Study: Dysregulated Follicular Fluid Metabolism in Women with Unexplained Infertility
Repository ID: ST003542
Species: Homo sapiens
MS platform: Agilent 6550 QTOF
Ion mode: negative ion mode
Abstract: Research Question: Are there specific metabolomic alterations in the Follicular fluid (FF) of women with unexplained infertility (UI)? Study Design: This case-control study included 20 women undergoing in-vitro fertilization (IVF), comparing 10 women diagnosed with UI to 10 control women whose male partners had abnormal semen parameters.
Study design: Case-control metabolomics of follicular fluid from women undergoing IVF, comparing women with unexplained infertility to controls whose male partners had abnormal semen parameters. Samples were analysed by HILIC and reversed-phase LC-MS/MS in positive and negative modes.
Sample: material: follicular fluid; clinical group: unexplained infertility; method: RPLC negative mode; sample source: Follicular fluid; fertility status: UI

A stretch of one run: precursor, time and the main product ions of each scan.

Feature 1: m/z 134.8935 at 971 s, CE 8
100.9160 / 31
111.0051 / 14
116.9982 / 4
127.8760 / 14
134.8942 / 100

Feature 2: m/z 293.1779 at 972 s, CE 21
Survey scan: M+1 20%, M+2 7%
108.9901 / 6
112.9823 / 7
116.9922 / 12
126.9945 / 10
130.9895 / 7
135.9946 / 7
136.0869 / 11
146.9848 / 7
156.0619 / 9
161.0201 / 6
193.1164 / 7
193.1602 / 11
204.9938 / 13
205.0275 / 6
206.9866 / 7
212.9932 / 6
216.9862 / 8
217.0069 / 6
218.9879 / 11
224.9957 / 11
226.9906 / 8
228.9915 / 13
230.9848 / 13
234.9806 / 8
235.0003 / 6
244.9834 / 7
246.9946 / 5
250.9853 / 6
254.9872 / 20
256.9730 / 7
265.9813 / 8
266.9823 / 18
272.9953 / 11
274.9955 / 10
277.0085 / 9
293.1771 / 100

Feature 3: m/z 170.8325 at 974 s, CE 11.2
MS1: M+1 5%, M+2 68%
104.9958 / 100
118.9921 / 32
120.9868 / 18
121.9930 / 21
123.0021 / 18
131.0143 / 9
133.8963 / 12
134.8556 / 18
135.8965 / 20
142.9891 / 16
144.9863 / 32
145.0296 / 27
152.9799 / 22
170.8353 / 67

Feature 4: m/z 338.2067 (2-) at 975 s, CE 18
116.9954 / 17
140.9964 / 10
146.8656 / 10
153.4361 / 11
160.8404 / 11
182.9849 / 11
183.0120 / 67
184.0181 / 9
204.9864 / 14
212.9772 / 16
216.9890 / 29
230.9808 / 12
232.9826 / 14
236.9991 / 10
248.9944 / 12
253.9958 / 10
254.9851 / 41
255.0047 / 18
258.9799 / 10
260.9797 / 12
278.9864 / 19
279.0229 / 10
280.9855 / 22
290.9851 / 29
298.9734 / 19
298.9955 / 27
300.9871 / 15
318.9950 / 32
320.9838 / 28
321.0424 / 12
338.2097 / 9
339.9968 / 10
340.2026 / 100
340.9819 / 52
341.0031 / 31
341.2000 / 33

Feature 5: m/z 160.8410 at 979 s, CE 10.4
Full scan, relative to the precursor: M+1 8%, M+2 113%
114.9881 / 11
115.0180 / 10
118.0286 / 12
142.9973 / 14
160.8421 / 100

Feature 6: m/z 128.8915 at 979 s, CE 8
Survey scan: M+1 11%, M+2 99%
128.8702 / 21
128.8906 / 100
128.9812 / 16

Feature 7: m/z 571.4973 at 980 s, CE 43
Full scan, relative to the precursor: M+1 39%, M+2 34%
113.0146 / 51
125.0222 / 67
126.0520 / 47
130.9897 / 47
146.8663 / 38
188.9966 / 37
191.9942 / 47
212.8385 / 39
226.9960 / 55
240.9863 / 36
259.9917 / 38
266.9879 / 100
282.9804 / 55
285.9811 / 39
289.0003 / 37
294.9835 / 54
300.9936 / 41
304.9582 / 50
304.9820 / 38
314.9825 / 44
330.9796 / 38
339.9799 / 36
340.9772 / 52
368.9967 / 38
376.9622 / 39
385.0121 / 38
387.0287 / 44
388.9438 / 36
388.9967 / 61
390.9761 / 88
404.9763 / 82
408.9831 / 48
412.9634 / 43
416.9908 / 59
423.9945 / 36
492.9829 / 61

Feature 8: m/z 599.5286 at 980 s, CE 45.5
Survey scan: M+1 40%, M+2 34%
127.8408 / 38
130.8941 / 37
144.8689 / 36
146.8684 / 39
160.8400 / 42
169.0088 / 55
186.9997 / 96
187.0951 / 53
221.1169 / 100
226.9798 / 39
234.9710 / 37
240.9888 / 49
244.9549 / 40
261.0186 / 54
264.9879 / 46
300.9719 / 50
308.9973 / 44
312.9942 / 50
340.9790 / 36
344.9615 / 60
352.9698 / 61
359.9793 / 54
362.0266 / 35
364.9814 / 68
377.9817 / 56
390.9770 / 50
396.9878 / 68
402.9963 / 39
407.9600 / 54
408.9899 / 51
414.9859 / 81
421.9745 / 36
426.9987 / 37
470.9644 / 54
470.9870 / 41
476.9605 / 37

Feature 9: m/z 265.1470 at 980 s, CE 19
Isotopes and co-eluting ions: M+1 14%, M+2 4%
110.9764 / 7
116.9939 / 10
117.0680 / 8
119.0105 / 9
121.0257 / 22
136.9992 / 9
138.9694 / 6
139.0189 / 5
140.9934 / 5
146.8662 / 4
147.0057 / 21
148.8610 / 15
154.9925 / 11
166.9836 / 6
168.9946 / 5
173.9921 / 5
177.0932 / 7
178.9917 / 13
179.0331 / 10
182.9850 / 6
193.0040 / 6
197.0052 / 8
198.9866 / 5
202.9834 / 5
206.9835 / 5
208.9753 / 5
211.8611 / 5
216.9892 / 65
217.9882 / 8
226.9912 / 5
240.9809 / 5
244.9846 / 22
246.9814 / 7
248.9974 / 16
249.0208 / 5
265.1469 / 100

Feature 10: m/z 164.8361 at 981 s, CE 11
116.9906 / 19
123.0053 / 3
124.9985 / 6
126.1650 / 2
129.8642 / 7
133.8976 / 28
164.8352 / 100

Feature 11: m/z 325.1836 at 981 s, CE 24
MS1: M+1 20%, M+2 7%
108.9904 / 3
116.9926 / 6
148.8636 / 7
149.0962 / 5
152.8858 / 3
156.9898 / 4
175.1138 / 7
176.9932 / 3
183.0098 / 56
184.0192 / 10
185.0060 / 5
197.0235 / 3
198.0253 / 4
216.9922 / 9
228.9904 / 7
230.0013 / 5
232.9790 / 4
238.0508 / 7
238.9914 / 5
240.9880 / 5
242.9852 / 8
246.9883 / 5
261.2238 / 4
264.9920 / 5
266.9874 / 3
272.9942 / 4
276.9797 / 5
284.9802 / 4
285.9872 / 3
287.0175 / 3
288.9854 / 7
298.9686 / 4
305.0025 / 8
306.9247 / 3
306.9782 / 7
325.1841 / 100

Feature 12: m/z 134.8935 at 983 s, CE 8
100.9264 / 12
116.9941 / 3
134.8942 / 100

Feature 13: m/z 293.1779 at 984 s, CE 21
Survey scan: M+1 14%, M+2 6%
117.9969 / 7
120.9983 / 6
128.9953 / 16
130.9919 / 16
131.9801 / 11
132.9906 / 9
136.9774 / 8
140.9974 / 17
152.0339 / 6
159.9879 / 6
174.0106 / 7
178.9895 / 23
180.9888 / 21
182.9847 / 6
188.9951 / 7
190.9879 / 7
199.0030 / 7
204.9899 / 6
208.9771 / 8
216.9876 / 16
228.9900 / 23
230.9884 / 10
231.9931 / 8
232.9817 / 7
234.9808 / 7
242.9850 / 6
247.0012 / 6
248.9980 / 9
251.9752 / 8
252.9812 / 5
254.9842 / 29
256.9730 / 11
259.9883 / 5
274.9966 / 12
276.9895 / 11
293.1779 / 100

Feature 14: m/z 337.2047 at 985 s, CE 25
108.9889 / 9
116.9949 / 19
140.9957 / 8
146.8663 / 6
146.9830 / 7
154.9931 / 10
166.9899 / 6
183.0108 / 100
184.0122 / 9
184.9969 / 7
192.9897 / 9
197.0281 / 8
198.0334 / 6
204.9870 / 11
205.0052 / 6
216.9858 / 13
220.9882 / 6
230.9904 / 10
232.9843 / 12
236.9921 / 8
240.9877 / 6
248.9967 / 10
252.9864 / 13
254.9842 / 7
266.9863 / 18
270.9799 / 6
272.9957 / 6
276.9947 / 8
278.9858 / 21
280.9792 / 7
290.9867 / 9
298.9914 / 9
300.9945 / 7
316.9835 / 19
318.9798 / 35
337.2045 / 23

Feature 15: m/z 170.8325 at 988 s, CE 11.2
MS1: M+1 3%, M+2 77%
102.9999 / 13
104.9816 / 24
104.9957 / 100
105.9970 / 11
114.9844 / 5
116.9944 / 9
120.9910 / 31
123.0049 / 8
128.8787 / 17
131.0773 / 19
132.9912 / 15
133.8989 / 16
136.8564 / 11
137.0723 / 4
142.9930 / 18
145.0079 / 10
152.9924 / 7
153.9953 / 23
154.9901 / 13
170.8327 / 82

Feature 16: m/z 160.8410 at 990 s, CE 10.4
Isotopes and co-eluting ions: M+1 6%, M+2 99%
142.9723 / 28
160.8382 / 100

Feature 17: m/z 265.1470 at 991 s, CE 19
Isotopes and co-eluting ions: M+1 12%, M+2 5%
106.0077 / 4
112.9847 / 4
113.0029 / 5
116.9936 / 7
121.0284 / 3
127.0510 / 4
128.0064 / 5
132.8863 / 3
132.9926 / 3
139.0164 / 5
140.9913 / 6
144.8690 / 4
146.8663 / 3
147.0521 / 3
148.0122 / 5
148.8609 / 5
150.8553 / 5
150.8849 / 9
151.0348 / 8
156.9808 / 3
164.9944 / 3
168.9361 / 6
176.0050 / 3
178.9934 / 7
180.0359 / 3
180.9826 / 3
190.9956 / 4
199.0003 / 6
214.9880 / 4
216.9861 / 21
226.9906 / 5
228.9512 / 3
229.9802 / 3
244.9865 / 8
247.0016 / 7
265.1453 / 100

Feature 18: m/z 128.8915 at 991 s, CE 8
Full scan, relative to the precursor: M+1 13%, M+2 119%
100.9326 / 11
113.0325 / 7
128.8912 / 100

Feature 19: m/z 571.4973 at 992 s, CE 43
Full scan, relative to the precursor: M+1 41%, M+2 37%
108.9768 / 29
111.0814 / 39
127.1055 / 30
132.8851 / 44
134.9812 / 31
146.8670 / 100
146.9889 / 37
148.8612 / 76
159.0931 / 35
197.0037 / 31
204.9877 / 39
209.0061 / 39
216.9939 / 28
242.9944 / 40
255.2284 / 35
260.7486 / 33
266.9886 / 42
280.8225 / 39
287.0125 / 36
304.9853 / 55
305.0119 / 29
309.9957 / 28
316.9879 / 37
319.0271 / 29
332.9611 / 33
332.9792 / 27
349.0008 / 41
359.9786 / 37
365.0007 / 32
365.9854 / 36
377.9908 / 31
382.9763 / 28
388.9606 / 30
390.9878 / 63
402.9615 / 33
514.9789 / 47

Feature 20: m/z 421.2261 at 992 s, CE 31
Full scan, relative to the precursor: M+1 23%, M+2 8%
116.9918 / 40
120.9875 / 23
130.8869 / 31
140.9932 / 25
189.0000 / 25
194.9824 / 26
195.0174 / 33
224.9943 / 26
231.0001 / 46
240.9360 / 25
248.9947 / 25
252.9896 / 23
264.9911 / 27
266.9846 / 33
268.9992 / 22
272.9997 / 24
276.2029 / 25
278.9586 / 35
278.9865 / 100
290.9899 / 47
295.0047 / 25
298.9750 / 32
303.9906 / 28
306.9805 / 39
311.1628 / 55
312.9897 / 30
316.9862 / 38
319.0355 / 25
325.1862 / 23
340.9500 / 24
340.9868 / 37
341.9803 / 27
342.9850 / 31
352.9783 / 30
364.9818 / 45
402.0333 / 24

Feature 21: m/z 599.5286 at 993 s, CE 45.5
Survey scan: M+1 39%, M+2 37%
126.1025 / 48
144.8693 / 91
146.8666 / 60
152.9971 / 57
160.8434 / 49
160.9848 / 44
177.9970 / 48
186.9902 / 44
206.8116 / 93
232.9783 / 44
256.7671 / 52
278.9839 / 45
284.9811 / 64
311.1668 / 55
314.0051 / 44
329.0054 / 48
330.9766 / 64
337.9794 / 61
340.9706 / 87
346.9751 / 46
347.9359 / 73
352.9913 / 52
374.9897 / 57
384.9969 / 62
387.0092 / 100
387.0468 / 50
390.9746 / 46
392.9777 / 53
394.9692 / 71
406.9892 / 46
414.0099 / 58
430.9435 / 44
434.9990 / 69
452.9658 / 59
463.0112 / 44
490.9833 / 49

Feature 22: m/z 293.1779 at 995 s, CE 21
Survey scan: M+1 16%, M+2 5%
108.9898 / 5
112.9854 / 9
120.9747 / 7
126.0712 / 7
126.9927 / 6
128.8951 / 8
140.9859 / 6
168.9812 / 6
170.9785 / 5
176.9896 / 7
178.9863 / 6
183.0120 / 9
186.9785 / 10
188.9923 / 8
193.1605 / 9
207.0023 / 16
212.9962 / 10
214.9905 / 5
220.9862 / 6
224.0067 / 9
226.9846 / 9
228.9877 / 22
230.9850 / 8
232.9881 / 8
246.9993 / 10
249.1580 / 7
253.9852 / 6
254.9837 / 25
256.9882 / 19
257.9840 / 5
260.9911 / 5
266.9828 / 5
276.9904 / 9
277.0074 / 7
279.9480 / 6
293.1755 / 100

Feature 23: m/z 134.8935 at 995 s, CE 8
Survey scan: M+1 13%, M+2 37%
100.9258 / 24
134.8941 / 100

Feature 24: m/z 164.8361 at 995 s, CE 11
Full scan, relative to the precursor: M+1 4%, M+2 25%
111.0020 / 7
116.9949 / 22
121.9495 / 7
122.8779 / 6
122.9296 / 4
126.9920 / 26
127.0152 / 3
148.9671 / 19
152.0081 / 3
164.8375 / 100

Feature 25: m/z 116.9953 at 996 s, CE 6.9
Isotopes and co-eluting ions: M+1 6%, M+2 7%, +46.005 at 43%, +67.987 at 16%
100.9260 / 12
116.9951 / 100

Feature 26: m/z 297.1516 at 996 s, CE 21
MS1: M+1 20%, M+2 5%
108.9721 / 9
116.9943 / 13
117.9836 / 7
119.0525 / 9
123.8756 / 8
130.8884 / 9
131.0029 / 8
140.9928 / 11
146.8655 / 14
161.0024 / 9
166.9903 / 9
171.0051 / 12
172.9846 / 9
176.9911 / 8
178.8533 / 13
183.0117 / 63
183.9888 / 15
188.8092 / 8
190.9919 / 13
192.9874 / 14
195.0172 / 14
200.9981 / 8
210.9988 / 10
212.9931 / 7
218.9524 / 9
220.9946 / 8
228.9886 / 20
232.9797 / 9
240.7782 / 8
250.9913 / 20
256.9776 / 8
260.9952 / 8
262.8557 / 9
276.9879 / 16
278.9849 / 54
297.1520 / 100

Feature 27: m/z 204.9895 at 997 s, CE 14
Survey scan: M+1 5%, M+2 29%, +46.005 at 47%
103.0000 / 12
106.0436 / 23
109.0317 / 8
110.9745 / 27
111.0017 / 14
116.9944 / 9
118.9876 / 10
119.0447 / 16
124.9414 / 12
125.8721 / 29
125.9375 / 11
136.9990 / 8
139.0007 / 17
140.9932 / 9
143.0141 / 15
143.0456 / 8
144.8737 / 20
146.8673 / 100
146.9339 / 12
148.8634 / 35
154.9587 / 9
154.9923 / 22
160.9303 / 13
164.9955 / 34
166.9962 / 16
167.0358 / 8
170.8647 / 11
170.8922 / 12
177.0506 / 11
186.9962 / 14
187.0442 / 15
188.8133 / 7
188.8597 / 8
188.9957 / 14
192.0783 / 7
204.9913 / 35

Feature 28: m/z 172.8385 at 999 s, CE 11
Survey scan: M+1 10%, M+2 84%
116.9266 / 15
126.9995 / 24
130.9677 / 3
154.0009 / 22
172.8372 / 100

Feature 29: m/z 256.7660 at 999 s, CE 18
102.9888 / 2
106.9930 / 5
116.9949 / 7
126.9799 / 3
128.9972 / 3
137.0169 / 3
139.0043 / 6
143.0140 / 3
144.8395 / 5
144.8687 / 56
146.8658 / 100
148.8624 / 29
154.9908 / 5
171.0429 / 2
173.9922 / 2
175.0001 / 8
181.9912 / 2
191.9941 / 3
192.9892 / 4
210.9977 / 3
216.9536 / 2
216.9900 / 5
218.9837 / 4
236.9873 / 3
237.9904 / 2
238.9570 / 4
238.9924 / 4

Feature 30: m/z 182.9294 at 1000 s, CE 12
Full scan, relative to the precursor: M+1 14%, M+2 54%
106.9363 / 49
115.0023 / 51
116.9970 / 100
128.8854 / 13
134.9930 / 7
141.0015 / 28
141.0683 / 23
141.8693 / 63
142.9913 / 10
146.8663 / 27
147.9020 / 15
148.9031 / 25
149.8961 / 66
164.0030 / 21
164.9966 / 45
165.0168 / 19
166.8615 / 53
166.9944 / 4
